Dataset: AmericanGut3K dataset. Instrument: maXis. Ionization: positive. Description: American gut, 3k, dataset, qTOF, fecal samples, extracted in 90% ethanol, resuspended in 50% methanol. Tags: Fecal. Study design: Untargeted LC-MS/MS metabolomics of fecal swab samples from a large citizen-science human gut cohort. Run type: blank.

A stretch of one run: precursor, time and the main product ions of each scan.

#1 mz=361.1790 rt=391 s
93.069, Intensität 599
133.034, Intensität 709
151.144, Intensität 872
160.991, Intensität 518
177.129, Intensität 763
179.087, Intensität 790
195.132, Intensität 845
251.237, Intensität 1117
303.233, Intensität 599
341.249, Intensität 545
359.139, Intensität 572
361.178, Intensität 9999

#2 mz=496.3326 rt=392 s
156.092, Intensität 546
178.113, Intensität 526
217.088, Intensität 312
329.104, Intensität 331
391.275, Intensität 468
437.259, Intensität 429
437.329, Intensität 370
457.115, Intensität 507
477.297, Intensität 312
486.353, Intensität 604
486.825, Intensität 429
487.354, Intensität 487
494.245, Intensität 409
496.329, Intensität 9999

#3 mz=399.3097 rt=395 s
109.099, Intensität 997
115.962, Intensität 962
151.979, Intensität 962
189.960, Intensität 825
197.077, Intensität 687
201.042, Intensität 1237
239.085, Intensität 790
290.931, Intensität 928
297.978, Intensität 1031
338.341, Intensität 584
367.011, Intensität 1787
374.919, Intensität 790
397.075, Intensität 584
399.311, Intensität 9999

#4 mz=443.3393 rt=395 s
105.068, Intensität 825
251.014, Intensität 825
358.735, Intensität 666
371.225, Intensität 571
399.233, Intensität 666
441.359, Intensität 508
443.336, Intensität 9999

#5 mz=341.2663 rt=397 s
112.119, Intensität 4735
192.181, Intensität 8158
240.074, Intensität 7629
267.092, Intensität 5264
312.941, Intensität 4209
339.145, Intensität 9999

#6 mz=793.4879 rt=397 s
184.071, Intensität 693
396.046, Intensität 1235
425.199, Intensität 542
473.284, Intensität 572
659.425, Intensität 602
701.500, Intensität 1114
713.007, Intensität 994
733.004, Intensität 693
747.477, Intensität 1476
748.490, Intensität 843
749.990, Intensität 873
773.533, Intensität 723
791.387, Intensität 903
793.498, Intensität 9999

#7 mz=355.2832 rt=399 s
93.032, Intensität 617
95.016, Intensität 864
134.179, Intensität 555
135.083, Intensität 1049
161.918, Intensität 576
199.053, Intensität 494
275.145, Intensität 720
311.189, Intensität 638
313.293, Intensität 1193
331.298, Intensität 1954
332.308, Intensität 905
333.276, Intensität 761
335.164, Intensität 885
355.280, Intensität 9999

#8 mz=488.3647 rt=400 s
193.947, Intensität 1786
205.155, Intensität 2321
212.024, Intensität 1607
249.190, Intensität 2053
389.776, Intensität 4107
415.187, Intensität 2589
443.190, Intensität 1607
470.302, Intensität 2321
474.316, Intensität 2053
485.349, Intensität 2053
485.443, Intensität 2946
488.367, Intensität 9999

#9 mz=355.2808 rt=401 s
77.006, Intensität 845
79.021, Intensität 488
85.105, Intensität 341
95.085, Intensität 536
177.167, Intensität 569
258.122, Intensität 276
295.271, Intensität 715
313.304, Intensität 309
322.684, Intensität 520
331.305, Intensität 1024
331.917, Intensität 325
332.310, Intensität 796
349.318, Intensität 293
355.284, Intensität 9999

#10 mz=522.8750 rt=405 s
175.133, Intensität 6430
196.866, Intensität 5239
199.146, Intensität 5712
203.171, Intensität 4760
242.291, Intensität 6664
244.164, Intensität 8095
313.200, Intensität 5478
451.251, Intensität 3808
503.371, Intensität 9999
509.397, Intensität 5000
521.306, Intensität 4284

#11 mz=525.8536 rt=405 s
117.089, Intensität 5094
157.126, Intensität 1635
238.932, Intensität 1886
273.192, Intensität 1950
333.090, Intensität 1572
353.365, Intensität 2516
355.241, Intensität 1760
387.191, Intensität 1760
447.287, Intensität 2640
479.136, Intensität 1572
509.046, Intensität 1950
509.406, Intensität 1823
510.422, Intensität 1950
525.859, Intensität 9999

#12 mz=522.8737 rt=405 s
133.085, Intensität 6586
233.894, Intensität 9999
251.183, Intensität 5122
331.211, Intensität 5122
346.239, Intensität 5122
359.019, Intensität 4877
371.801, Intensität 6342
389.257, Intensität 4877
427.979, Intensität 5366
481.162, Intensität 5854
514.364, Intensität 6586
519.225, Intensität 5854
519.254, Intensität 5610
521.259, Intensität 5610
